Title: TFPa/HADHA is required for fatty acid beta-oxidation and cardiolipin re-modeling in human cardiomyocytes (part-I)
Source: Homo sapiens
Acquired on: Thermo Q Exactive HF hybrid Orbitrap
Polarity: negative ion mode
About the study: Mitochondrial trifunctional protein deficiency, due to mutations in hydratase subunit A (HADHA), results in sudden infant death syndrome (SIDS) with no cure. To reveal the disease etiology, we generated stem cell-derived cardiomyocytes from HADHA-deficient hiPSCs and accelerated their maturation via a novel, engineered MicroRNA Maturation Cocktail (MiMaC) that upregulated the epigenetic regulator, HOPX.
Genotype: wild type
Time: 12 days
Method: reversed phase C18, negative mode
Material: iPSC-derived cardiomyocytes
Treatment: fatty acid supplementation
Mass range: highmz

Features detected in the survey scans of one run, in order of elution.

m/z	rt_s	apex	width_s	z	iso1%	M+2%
1555.953	511	4.6e5	11	-	-	-
1573.967	511	3.4e5	6	-	-	-
1476.215	511	2.5e5	3	1	95	-
1475.776	511	2.4e5	5	1	93	-
1482.960	511	2.0e5	3	1	39	23
1497.977	512	6.9e6	6	1	94	-
1574.969	512	2.9e5	6	1	57	-
1579.981	513	7.1e5	6	1	95	57
1556.940	513	4.9e5	8	1	82	-
1565.961	513	2.5e5	7	1	103	-
1519.957	513	2.3e5	6	-	-	-
1560.971	513	2.1e5	6	-	-	-
1647.968	513	1.5e5	4	-	-	-
1558.933	514	2.1e5	6	-	-	-
1520.962	514	2.0e5	5	-	-	-
1561.974	514	1.7e5	6	-	-	-
1661.988	514	1.6e5	6	-	-	-
1582.959	515	4.0e5	6	1	75	36
1662.994	515	1.6e5	3	1	61	-
1437.981	516	1.9e5	6	-	-	-
1438.985	517	1.8e5	6	1	46	-
1502.012	520	2.8e6	9	1	93	46
1523.994	520	9.7e5	9	1	93	51
1463.998	520	2.1e5	5	1	92	45
1373.949	522	1.5e5	6	-	-	-
1447.963	525	1.2e6	5	-	-	-
1399.965	525	6.8e5	8	1	90	45
1528.026	525	5.4e5	6	1	92	-
1421.947	525	2.1e5	8	1	99	-
1425.981	526	4.0e6	5	1	89	42
1475.987	526	3.6e6	5	-	-	-
1448.966	526	1.0e6	5	-	-	-
1531.935	526	3.8e5	5	1	101	80
1495.960	526	2.3e5	6	1	93	-
1637.989	526	1.8e5	5	1	104	54
1537.975	526	1.7e5	6	-	-	-
1451.996	528	3.0e7	5	1	89	43
1473.977	528	6.6e6	5	1	93	-
1555.981	528	6.8e5	5	1	92	62
1549.963	528	3.1e5	5	1	88	-
1536.970	528	1.9e5	7	-	-	-
1451.782	528	1.8e5	5	1	80	44
1534.933	528	1.6e5	5	-	-	-
1631.970	528	1.5e5	6	-	-	-
1489.942	528	1.4e5	4	1	78	-
1541.963	528	2.7e5	6	1	79	-
1452.210	528	2.3e5	5	1	73	-
1551.972	529	1.4e5	4	-	-	-
1559.956	530	3.6e5	9	-	-	-
1478.011	531	2.1e7	5	1	88	43
1483.027	531	1.9e5	5	1	44	-
1499.992	532	4.9e6	6	1	96	-
1482.024	532	9.3e5	5	-	-	-
1665.009	532	1.5e5	5	1	55	-
1581.997	532	5.1e5	6	1	94	63
1521.974	532	1.7e5	6	1	99	-
1562.985	532	1.6e5	6	1	82	41
1504.026	532	5.6e6	4	1	90	47
1584.973	532	3.8e5	5	1	75	39
1575.982	532	2.2e5	6	1	95	70
1567.982	532	1.8e5	6	1	100	48
1560.956	532	1.7e5	9	1	65	-
1526.008	532	1.6e6	5	1	87	48
1664.006	532	1.6e5	6	-	-	-
1608.017	534	1.6e5	5	1	96	56
1376.969	543	1.5e5	6	-	-	-
1375.966	544	2.0e5	6	-	-	-
1424.968	544	2.5e5	6	-	-	-
1401.981	545	8.8e5	6	1	85	41
1423.964	545	3.0e5	6	-	-	-
1427.998	546	2.2e6	6	1	86	40
1449.979	546	7.5e5	6	1	91	-
1478.006	547	9.5e5	7	-	-	-
1533.954	547	1.5e5	6	1	102	89
1454.013	548	4.5e6	6	1	87	43
1475.994	548	1.5e6	6	1	91	-
1558.000	548	1.9e5	6	1	86	-
1504.019	549	6.4e5	6	-	-	-
1559.976	549	1.6e5	6	1	130	96
1480.028	550	3.2e6	5	1	92	44
1502.010	550	1.1e6	5	1	89	-
1585.019	551	1.4e5	5	1	70	-
1506.043	551	9.7e5	5	1	88	44
1528.026	551	3.3e5	5	1	88	45
1455.016	562	2.0e5	6	-	-	-
1403.998	563	8.6e5	5	1	84	40
1425.981	563	3.0e5	5	1	87	55
1377.983	563	2.2e5	6	1	86	49
1451.996	564	3.6e5	6	-	-	-
1454.009	564	3.0e5	6	-	-	-
1430.015	565	9.5e5	6	1	85	40
1453.000	565	3.0e5	6	-	-	-
1456.030	567	7.1e5	6	1	88	43
1478.011	567	2.7e5	6	1	86	-
1482.045	568	3.1e5	6	-	-	-
1483.049	568	2.7e5	6	1	48	-
1264.029	714	4.0e5	2	1	92	42
1222.914	719	2.4e5	13	1	97	64
1262.012	722	6.4e5	2	1	98	46
1336.999	727	1.4e5	15	1	101	-
1205.889	727	1.8e5	11	1	104	-
1304.168	728	1.3e6	2	1	97	50
1290.153	728	5.6e5	2	1	107	57
1280.124	728	5.2e5	2	1	103	82
1326.189	730	4.1e5	2	1	108	52
1348.186	732	1.8e6	2	1	106	86
1376.221	732	3.2e5	2	1	47	-
1372.229	733	4.6e6	2	1	108	58
1358.214	733	2.1e6	2	1	109	58
1351.190	733	8.8e5	2	1	43	14
1247.933	733	3.6e5	13	1	106	72
1394.250	734	2.1e5	2	1	110	57
1440.293	736	3.4e6	2	1	112	64
1426.278	736	1.6e6	2	1	106	-
1417.252	736	1.2e6	2	1	82	-
1429.287	736	3.7e5	2	-	-	-
1416.249	736	1.1e6	2	-	-	-
1428.284	736	9.6e5	2	-	-	-
1419.253	736	6.6e5	2	1	43	15
1370.137	736	1.2e6	17	1	105	76
1328.090	736	6.3e5	16	1	113	73
1256.051	736	5.7e5	13	1	100	62
1406.108	736	2.2e5	13	1	101	88
1552.303	736	2.0e5	14	1	113	85
1484.224	736	2.0e5	10	1	122	102
1442.177	736	1.9e5	22	1	118	93
1430.096	736	1.8e5	16	1	122	89
1292.028	736	1.7e5	9	1	100	87
1508.356	738	7.8e5	2	1	119	70
1494.340	739	3.9e5	2	1	119	67
1484.313	739	2.8e5	2	1	116	94
1208.300	746	4.6e5	3	1	92	45
1222.315	746	4.6e5	4	-	-	-
1223.318	747	4.3e5	4	1	47	-
1236.330	748	1.9e5	4	1	94	48
1251.349	748	3.8e5	4	-	-	-
1250.346	749	4.1e5	4	-	-	-
1265.365	749	3.9e5	4	-	-	-
1252.353	749	1.9e5	4	-	-	-
1264.361	750	4.1e5	4	-	-	-
1266.368	750	1.9e5	4	1	33	10
1278.377	750	1.7e5	4	1	102	49
1292.392	750	3.7e5	4	1	100	49
1306.408	751	3.5e5	3	1	103	52
1334.439	752	3.2e5	4	1	103	53
1320.424	752	1.7e5	4	1	101	52
1348.455	752	3.3e5	3	1	101	53
1376.486	754	2.5e5	4	1	112	58
1390.501	755	2.5e5	4	1	103	58
1432.549	758	2.3e5	3	1	111	58
1418.534	758	2.1e5	4	1	108	60
1460.580	758	1.5e5	3	1	111	66
